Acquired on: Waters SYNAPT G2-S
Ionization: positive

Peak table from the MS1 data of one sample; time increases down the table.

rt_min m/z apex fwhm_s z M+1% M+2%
11.01 203.0522 1.0e4 26 - - -
11.01 363.0890 4.3e3 16 - - -
11.01 300.2019 3.4e3 63 - - -
11.01 355.0693 2.6e3 17 - - -
11.09 331.1102 9.8e3 26 - - -
11.09 384.0805 2.9e3 33 - - -
11.15 200.0404 8.2e3 30 - - -
11.15 774.3441 4.1e3 35 - - -
11.15 178.0584 3.5e3 22 - - -
11.24 586.8887 1.2e4 17 - - -
11.24 504.8859 1.1e4 21 - - -
11.24 774.8507 1.0e4 17 - - -
11.24 602.9196 9.6e3 17 - - -
11.24 496.9560 9.6e3 17 - - -
11.24 332.9509 7.8e3 17 - - -
11.24 520.9168 7.6e3 21 - - -
11.24 708.8801 6.5e3 21 - - -
11.30 763.8594 2.5e3 33 - - -
11.38 568.8392 1.2e4 12 - - -
11.38 634.8103 1.0e4 21 - - -
11.38 544.8782 9.8e3 21 - - -
11.38 408.1459 6.9e3 21 - - -
11.38 650.8391 5.9e3 21 - - -
11.44 611.1814 2.0e3 46 - - -
11.44 826.3671 1.8e3 21 - - -
11.59 354.1383 9.8e3 21 - - -
11.59 119.0102 9.5e3 33 - - -
11.59 687.1954 2.3e3 21 - - -
11.65 143.0314 1.1e4 17 - - -
11.65 758.2175 8.4e3 97 1 68 -
11.65 242.6411 7.4e3 22 - - -
11.65 260.0528 6.3e3 21 - - -
11.65 753.3773 2.6e3 21 - - -
11.65 792.3809 2.5e3 34 - - -
11.65 526.1718 1.8e3 21 - - -
11.73 250.0927 1.1e4 12 - - -
11.73 832.2371 5.5e3 72 - - -
11.73 754.3618 2.0e3 30 - - -
11.79 246.0793 9.0e3 26 - - -
11.79 731.2177 5.3e3 25 - - -
11.79 300.1192 3.8e3 42 - - -
11.79 156.0765 3.5e3 72 - - -
11.79 712.1793 3.0e3 21 - - -
11.79 835.2351 2.7e3 69 - - -
11.88 134.0285 1.1e4 18 - - -
11.88 138.0547 1.1e4 16 - - -
11.88 127.0389 1.0e4 13 - - -
11.88 684.1987 9.6e3 81 1 49 46
11.88 471.1809 5.4e3 30 - - -
11.88 168.0655 5.1e3 16 - - -
11.88 102.0549 3.6e3 25 - - -
11.94 225.0867 9.7e3 25 - - -
11.94 503.1607 8.8e3 21 - - -
11.94 274.0919 8.5e3 21 - - -
11.94 468.1231 8.3e3 38 - - -
11.94 208.0603 7.8e3 21 - - -
11.94 292.1016 6.9e3 18 - - -
11.94 216.0864 6.4e3 18 - - -
11.94 234.0970 4.7e3 13 - - -
11.94 226.0695 4.4e3 34 - - -
11.94 276.1437 4.0e3 30 - - -
11.94 333.0851 3.9e3 55 - - -
11.94 309.1281 3.8e3 30 - - -
11.94 297.1438 3.6e3 47 - - -
11.94 254.0770 3.2e3 25 - - -
11.94 255.1339 3.2e3 18 - - -
11.94 717.3456 2.4e3 34 - - -
11.94 202.0702 2.3e3 34 - - -
11.94 186.1060 2.3e3 48 - - -
12.00 291.1176 8.7e3 30 - - -
12.00 158.9508 5.9e3 16 - - -
12.00 818.4111 5.7e3 25 - - -
12.00 825.4167 5.3e3 18 - - -
12.00 794.3914 4.5e3 39 - - -
12.00 801.3923 4.1e3 34 1 70 -
12.00 294.1286 3.8e3 16 - - -
12.00 230.0952 2.0e3 39 - - -
12.09 206.1514 6.9e3 51 - - -
12.09 208.1692 2.5e3 102 - - -
12.09 773.3846 2.2e3 51 - - -
12.15 774.3664 3.2e3 30 - - -
12.15 807.4019 2.8e3 51 1 75 -
12.15 189.1598 2.2e3 34 - - -
12.15 444.7283 1.9e3 39 - - -
12.15 268.2630 1.7e3 48 - - -
12.23 147.1127 6.5e3 17 - - -
12.23 745.1966 5.9e3 14 - - -
12.23 760.2156 5.6e3 60 - - -
12.23 466.1274 4.6e3 25 - - -
12.23 635.7681 4.3e3 21 2 100 -
12.23 845.4048 3.9e3 42 - - -
12.23 846.4148 3.8e3 77 - - -
12.23 240.2318 3.8e3 60 - - -
12.23 137.0648 3.7e3 21 - - -
12.23 791.3852 3.5e3 26 - - -
12.23 833.4212 2.8e3 22 - - -
12.23 809.3821 2.3e3 26 - - -
12.23 175.1187 2.2e3 30 - - -
12.29 116.0705 5.2e3 65 - - -
12.29 374.2133 3.6e3 16 - - -
